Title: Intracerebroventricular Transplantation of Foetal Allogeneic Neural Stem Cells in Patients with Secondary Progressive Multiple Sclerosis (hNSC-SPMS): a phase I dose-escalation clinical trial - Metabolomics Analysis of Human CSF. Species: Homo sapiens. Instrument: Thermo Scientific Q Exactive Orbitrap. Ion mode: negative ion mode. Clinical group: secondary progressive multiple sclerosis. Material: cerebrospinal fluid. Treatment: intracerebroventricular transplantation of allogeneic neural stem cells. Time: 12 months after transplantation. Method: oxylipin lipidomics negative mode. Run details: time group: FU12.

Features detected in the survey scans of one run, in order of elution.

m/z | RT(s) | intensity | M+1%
488.108 | 269 | 9.9e4 | -
505.051 | 269 | 9.7e4 | -
583.433 | 269 | 8.9e4 | -
473.029 | 269 | 8.8e4 | -
483.103 | 269 | 8.4e4 | -
431.124 | 269 | 7.4e4 | -
507.104 | 269 | 7.3e4 | -
473.109 | 269 | 6.7e4 | -
282.982 | 269 | 6.3e4 | -
505.124 | 269 | 6.0e4 | -
323.220 | 269 | 5.2e4 | -
104.952 | 269 | 3.3e4 | -
421.227 | 269 | 2.8e5 | -
507.139 | 269 | 1.3e5 | -
501.051 | 269 | 9.3e4 | -
441.252 | 269 | 7.3e4 | -
612.330 | 269 | 6.6e4 | -
443.012 | 269 | 5.5e4 | -
103.038 | 269 | 1.1e5 | -
703.253 | 269 | 9.5e4 | -
257.176 | 269 | 7.2e4 | -
491.107 | 269 | 4.9e4 | -
569.067 | 270 | 5.9e4 | -
433.031 | 270 | 3.7e4 | -
523.062 | 270 | 1.6e5 | 44
389.254 | 270 | 3.3e4 | -
114.933 | 270 | 2.6e4 | -
237.044 | 270 | 2.5e4 | -
451.023 | 270 | 7.5e4 | -
729.480 | 270 | 6.6e4 | -
729.179 | 270 | 5.9e4 | -
657.158 | 270 | 4.3e4 | -
215.009 | 270 | 4.3e4 | -
594.123 | 270 | 3.5e4 | -
183.011 | 270 | 3.3e4 | -
314.168 | 270 | 2.9e4 | -
490.003 | 270 | 2.8e4 | -
494.070 | 270 | 2.7e4 | -
285.207 | 270 | 2.6e4 | -
183.102 | 270 | 2.3e4 | -
197.093 | 270 | 2.2e4 | -
409.273 | 271 | 8.7e4 | -
313.239 | 271 | 8.2e4 | -
160.892 | 271 | 4.6e4 | -
173.117 | 271 | 3.5e4 | -
131.034 | 271 | 3.0e4 | -
157.050 | 271 | 2.5e4 | -
134.046 | 271 | 2.2e4 | -
447.064 | 271 | 2.6e5 | 40
538.315 | 271 | 2.0e5 | 33
463.077 | 271 | 5.4e4 | 31
423.044 | 271 | 4.1e4 | -
479.018 | 271 | 3.7e4 | -
152.005 | 271 | 2.9e4 | -
283.228 | 271 | 2.2e4 | -
409.022 | 271 | 1.1e5 | 34
619.289 | 271 | 8.8e4 | 36
313.043 | 271 | 4.2e4 | -
291.200 | 271 | 3.8e4 | -
253.217 | 271 | 3.2e4 | -
169.097 | 271 | 2.8e4 | -
333.138 | 271 | 2.5e4 | -
414.322 | 272 | 4.5e4 | -
164.926 | 272 | 3.2e4 | -
134.035 | 272 | 2.6e4 | -
588.331 | 272 | 1.7e5 | 31
127.086 | 272 | 2.7e4 | -
316.948 | 272 | 2.6e4 | -
446.085 | 272 | 4.2e4 | -
345.132 | 273 | 5.1e4 | -
327.094 | 273 | 2.4e4 | -
571.112 | 273 | 2.4e4 | -
612.331 | 273 | 2.9e5 | 35
341.270 | 273 | 7.4e4 | -
499.072 | 273 | 3.9e4 | 32
789.422 | 273 | 3.1e4 | -
602.302 | 273 | 2.8e4 | -
447.082 | 273 | 2.6e4 | -
284.992 | 273 | 2.6e4 | -
526.041 | 273 | 2.3e4 | -
687.412 | 273 | 2.3e4 | -
385.260 | 273 | 2.3e4 | -
595.289 | 273 | 2.2e4 | -
680.319 | 273 | 3.7e4 | -
554.302 | 274 | 4.6e4 | -
485.020 | 274 | 3.5e4 | -
504.309 | 274 | 3.5e4 | -
112.039 | 274 | 2.4e4 | -
632.319 | 274 | 5.7e4 | 37
179.056 | 274 | 2.9e4 | -
153.066 | 274 | 2.7e4 | -
407.257 | 275 | 1.7e5 | 25
405.035 | 275 | 2.2e4 | -
241.181 | 275 | 3.7e4 | -
156.894 | 275 | 3.6e4 | -
226.006 | 275 | 3.5e4 | -
297.244 | 275 | 1.5e5 | -
409.273 | 275 | 1.3e5 | 21
523.062 | 275 | 6.5e4 | 42
411.158 | 275 | 3.9e4 | -
164.082 | 275 | 3.8e4 | -
305.176 | 276 | 2.3e5 | 18
463.234 | 276 | 6.5e4 | -
146.922 | 276 | 3.8e4 | -
503.286 | 276 | 3.6e4 | -
295.228 | 276 | 3.2e4 | -
373.163 | 276 | 2.5e4 | -
204.940 | 276 | 2.4e4 | -
573.091 | 276 | 2.1e5 | -
576.089 | 276 | 5.7e4 | 48
307.047 | 276 | 4.6e4 | -
289.937 | 276 | 3.6e4 | -
233.028 | 276 | 3.5e4 | -
303.989 | 276 | 3.3e4 | -
291.016 | 276 | 2.8e4 | -
500.279 | 277 | 4.1e4 | -
407.145 | 277 | 1.7e5 | 25
300.043 | 277 | 1.2e5 | -
656.319 | 277 | 1.2e5 | 32
578.302 | 277 | 9.4e4 | 28
323.190 | 277 | 9.3e4 | 18
528.309 | 277 | 6.8e4 | 29
425.071 | 277 | 6.4e4 | 29
317.054 | 277 | 5.5e4 | -
301.041 | 277 | 4.8e4 | -
424.074 | 277 | 4.7e4 | -
632.357 | 277 | 2.3e4 | -
524.278 | 277 | 1.7e5 | 35
269.212 | 277 | 1.6e5 | -
243.196 | 277 | 1.1e5 | 16
433.012 | 277 | 8.2e4 | -
316.057 | 277 | 8.0e4 | -
283.264 | 277 | 6.0e4 | -
199.133 | 277 | 4.8e4 | -
249.978 | 277 | 4.6e4 | -
108.044 | 277 | 3.3e4 | -
167.082 | 277 | 3.1e4 | -
365.035 | 277 | 2.9e4 | -
138.055 | 277 | 2.8e4 | -
168.102 | 277 | 2.6e4 | -
477.129 | 277 | 2.4e4 | -
165.066 | 277 | 2.4e4 | -
479.018 | 278 | 5.4e4 | 42
199.170 | 278 | 2.5e4 | -
403.177 | 278 | 2.4e4 | -
639.033 | 278 | 9.0e4 | 37
759.044 | 278 | 5.8e4 | -
576.997 | 278 | 5.1e4 | -
760.044 | 278 | 4.6e4 | 70
713.053 | 278 | 4.3e4 | 53
159.009 | 278 | 2.6e4 | -
222.679 | 278 | 2.6e4 | -
645.066 | 278 | 2.7e5 | 56
667.048 | 278 | 1.3e5 | 59
418.958 | 278 | 1.3e5 | 39
689.093 | 278 | 8.2e4 | 59
476.278 | 278 | 4.0e4 | -
581.050 | 278 | 4.0e4 | -
662.056 | 278 | 4.0e4 | 46
683.093 | 278 | 3.1e4 | 55
205.159 | 279 | 6.4e4 | -
569.068 | 279 | 2.2e4 | -
632.319 | 280 | 3.1e5 | 34
554.302 | 280 | 2.6e5 | 27
504.309 | 280 | 2.2e5 | 26
327.180 | 280 | 1.4e5 | 18
608.357 | 280 | 8.7e4 | 34
700.306 | 280 | 5.3e4 | 34
622.290 | 280 | 4.7e4 | -
279.233 | 280 | 2.6e4 | -
403.092 | 280 | 5.4e4 | -
499.072 | 280 | 4.5e4 | 52
242.038 | 280 | 3.6e4 | -
379.189 | 280 | 3.6e4 | -
581.321 | 280 | 3.6e4 | -
449.098 | 280 | 3.1e4 | -
243.036 | 280 | 2.7e4 | -
678.309 | 280 | 2.6e4 | -
241.039 | 280 | 2.4e5 | -
575.088 | 280 | 1.2e5 | -
574.091 | 280 | 9.2e4 | -
537.114 | 280 | 6.7e4 | 47
526.315 | 280 | 6.6e4 | 23
627.147 | 280 | 5.2e4 | 63
317.037 | 280 | 5.2e4 | -
399.275 | 281 | 4.3e4 | -
507.050 | 281 | 2.4e4 | -
500.279 | 281 | 2.4e5 | 28
527.021 | 281 | 5.1e4 | 55
361.167 | 281 | 3.9e4 | -
568.266 | 281 | 2.4e4 | -
299.259 | 282 | 2.2e5 | 22
393.172 | 282 | 1.9e5 | 21
367.216 | 282 | 4.3e4 | -
653.302 | 282 | 3.8e4 | -
153.102 | 282 | 2.8e4 | -
495.049 | 282 | 2.9e5 | 38
449.044 | 282 | 1.0e5 | 33
485.020 | 282 | 7.0e4 | 39
291.200 | 282 | 4.2e4 | -
383.143 | 282 | 4.2e4 | 23
461.159 | 282 | 2.8e4 | -
164.895 | 282 | 2.5e4 | -
614.347 | 282 | 4.9e4 | -
259.119 | 282 | 4.9e4 | -
389.041 | 282 | 4.2e4 | 27
116.920 | 283 | 2.6e4 | -
493.070 | 283 | 1.3e5 | 42
483.041 | 283 | 3.5e4 | -
398.328 | 284 | 2.8e4 | -
327.254 | 284 | 2.3e4 | -
476.278 | 284 | 2.7e5 | 28
115.919 | 284 | 2.0e5 | -
159.893 | 284 | 4.3e4 | -
590.347 | 284 | 4.2e4 | 38
544.266 | 284 | 3.0e4 | -
499.072 | 284 | 5.7e4 | 43
120.055 | 284 | 5.1e4 | -
509.101 | 284 | 3.3e4 | -
192.928 | 284 | 3.3e4 | -
464.237 | 284 | 2.3e4 | -
378.276 | 285 | 7.0e4 | -
523.062 | 286 | 3.4e5 | 40
559.039 | 286 | 2.5e4 | 49
569.068 | 286 | 2.3e4 | -
271.228 | 286 | 1.3e5 | 17
331.213 | 286 | 3.3e4 | -
659.118 | 287 | 1.7e5 | 58
525.041 | 287 | 8.0e4 | 54
649.089 | 287 | 6.5e4 | 53
521.083 | 287 | 5.1e4 | -
595.101 | 287 | 2.9e4 | -
434.991 | 287 | 2.7e4 | -
703.145 | 287 | 2.3e4 | -
571.047 | 287 | 2.3e4 | -
613.113 | 287 | 2.2e4 | 56
241.119 | 287 | 2.7e4 | -
165.066 | 287 | 2.3e4 | -
493.124 | 288 | 2.0e5 | 35
685.116 | 288 | 1.1e5 | 48
443.063 | 288 | 6.0e4 | -
471.080 | 288 | 4.7e4 | -
744.141 | 288 | 3.9e4 | 66
313.043 | 288 | 2.9e5 | -
407.086 | 288 | 2.3e5 | -
671.417 | 288 | 1.1e5 | 49
359.047 | 288 | 4.6e4 | -
395.244 | 288 | 3.7e4 | -
173.081 | 288 | 3.4e4 | -
613.076 | 288 | 2.7e5 | -
387.061 | 288 | 1.2e5 | -
528.021 | 288 | 5.6e4 | -
356.187 | 288 | 5.5e4 | -
505.052 | 289 | 1.1e5 | -
227.004 | 289 | 1.6e5 | -
103.039 | 289 | 1.4e5 | -
150.988 | 289 | 3.4e5 | -
431.033 | 289 | 3.2e5 | -
433.012 | 289 | 2.2e5 | 44
207.087 | 289 | 1.9e5 | -
527.020 | 289 | 1.7e5 | -
300.043 | 289 | 1.4e5 | -
169.034 | 289 | 1.4e5 | -
299.051 | 289 | 1.3e5 | -
608.317 | 289 | 1.2e5 | -
135.047 | 290 | 3.2e5 | -
242.038 | 290 | 2.1e5 | -
118.961 | 290 | 2.0e5 | -
137.026 | 290 | 1.5e5 | -
192.980 | 290 | 1.3e5 | -
561.040 | 290 | 1.3e5 | -
158.977 | 290 | 1.2e5 | -
131.070 | 290 | 7.2e4 | -
210.066 | 290 | 3.4e5 | -
226.007 | 290 | 2.4e5 | -
221.048 | 290 | 1.9e5 | -
480.309 | 290 | 1.8e5 | -
358.993 | 290 | 1.5e5 | -
139.006 | 290 | 1.4e5 | -
147.029 | 290 | 1.4e5 | -
307.035 | 290 | 1.4e5 | -
100.932 | 290 | 3.2e5 | -
357.014 | 290 | 2.4e5 | -
106.040 | 290 | 9.5e4 | -
127.050 | 290 | 9.5e4 | -
206.996 | 290 | 2.4e5 | -
271.013 | 290 | 2.3e5 | -
282.995 | 290 | 1.8e5 | -
503.067 | 290 | 1.7e5 | -
347.011 | 290 | 1.6e5 | -
240.664 | 290 | 9.6e4 | -
377.038 | 291 | 2.2e5 | -
301.023 | 291 | 1.6e5 | -
447.082 | 291 | 1.6e5 | -
224.676 | 291 | 8.7e4 | -
303.002 | 291 | 2.1e5 | -
148.817 | 291 | 2.1e5 | -
446.085 | 291 | 1.7e5 | -
223.676 | 291 | 1.7e5 | -
159.975 | 291 | 1.4e5 | -
239.669 | 291 | 1.3e5 | -
706.055 | 291 | 1.1e5 | -
511.234 | 291 | 9.8e4 | -
171.102 | 291 | 9.0e4 | -
614.077 | 292 | 1.1e5 | -
593.453 | 292 | 9.5e4 | -
257.175 | 292 | 7.4e4 | -
203.059 | 292 | 6.8e4 | -
659.082 | 292 | 6.6e4 | -
199.170 | 292 | 4.9e4 | -
606.039 | 292 | 4.6e4 | -
125.034 | 292 | 4.6e4 | -
316.057 | 292 | 4.3e4 | -
423.074 | 292 | 1.9e5 | -
613.076 | 292 | 1.6e5 | -
425.071 | 292 | 1.2e5 | -
659.027 | 292 | 8.7e4 | 63
511.118 | 292 | 8.2e4 | -
213.149 | 292 | 7.3e4 | -
599.059 | 292 | 6.1e4 | -
583.029 | 292 | 5.7e4 | -
160.892 | 292 | 5.3e4 | -
154.086 | 292 | 5.2e4 | -
137.071 | 292 | 5.0e4 | -
146.982 | 292 | 4.8e4 | -
167.082 | 292 | 4.6e4 | -
569.068 | 292 | 2.7e4 | -
315.058 | 292 | 2.2e5 | -
289.166 | 292 | 6.2e4 | -
126.055 | 292 | 6.0e4 | -
367.245 | 292 | 4.7e4 | -
594.123 | 292 | 4.4e4 | -
465.111 | 292 | 3.2e4 | -
148.051 | 292 | 3.0e4 | -
163.087 | 292 | 2.8e4 | -
337.206 | 293 | 1.8e5 | -
299.259 | 293 | 1.4e5 | -
398.327 | 293 | 6.4e4 | -
593.122 | 293 | 6.1e4 | -
120.055 | 293 | 6.0e4 | -
151.050 | 293 | 4.9e4 | -
365.270 | 293 | 4.6e4 | -
159.102 | 293 | 4.2e4 | -
586.988 | 293 | 3.9e4 | -
477.129 | 293 | 3.8e4 | -
243.197 | 293 | 3.6e4 | -
208.976 | 293 | 3.2e4 | -
597.305 | 293 | 2.8e4 | -
132.056 | 293 | 2.6e4 | -
743.140 | 293 | 2.2e4 | -
300.025 | 293 | 1.4e5 | -
185.118 | 293 | 4.7e4 | -
445.317 | 293 | 4.6e4 | -
249.149 | 293 | 4.2e4 | -
269.151 | 293 | 3.7e4 | -
483.041 | 293 | 1.0e5 | 31
451.059 | 293 | 3.4e4 | -
509.064 | 293 | 3.3e4 | -
226.011 | 293 | 3.1e4 | -
239.164 | 293 | 2.3e4 | -
429.297 | 294 | 3.3e4 | -
257.212 | 294 | 4.0e4 | -
249.978 | 294 | 3.6e4 | -
393.172 | 294 | 3.5e4 | -
173.117 | 294 | 3.4e4 | -
192.928 | 294 | 2.7e4 | -
452.278 | 294 | 2.3e4 | -
597.081 | 295 | 1.8e5 | 55
407.187 | 295 | 1.2e5 | 26
157.086 | 295 | 5.3e4 | -
657.158 | 295 | 3.8e4 | -
187.133 | 295 | 2.9e4 | -
125.071 | 295 | 2.8e4 | -
397.159 | 295 | 2.6e4 | -
556.318 | 295 | 2.4e4 | -
185.042 | 295 | 2.3e4 | -
475.175 | 295 | 2.3e4 | -
151.087 | 295 | 2.2e4 | -
566.346 | 295 | 2.9e5 | 36
275.150 | 295 | 4.6e4 | -
121.039 | 295 | 3.7e4 | -
634.334 | 295 | 3.3e4 | -
369.301 | 295 | 5.2e4 | -
447.333 | 295 | 3.9e4 | -
467.124 | 296 | 5.6e4 | 43
341.206 | 296 | 5.0e4 | -
445.317 | 296 | 4.8e4 | -
526.091 | 296 | 3.9e4 | -
128.034 | 296 | 3.4e4 | -
509.100 | 297 | 2.9e5 | 39
499.072 | 297 | 2.8e5 | 39
301.006 | 297 | 2.5e5 | -
419.051 | 297 | 2.1e5 | 31
584.357 | 297 | 1.8e5 | 28
343.053 | 297 | 1.4e5 | -
553.127 | 297 | 1.4e5 | 42
676.306 | 297 | 1.2e5 | 30
441.033 | 297 | 1.2e5 | 37
228.966 | 297 | 1.1e5 | -
598.290 | 297 | 9.5e4 | 27
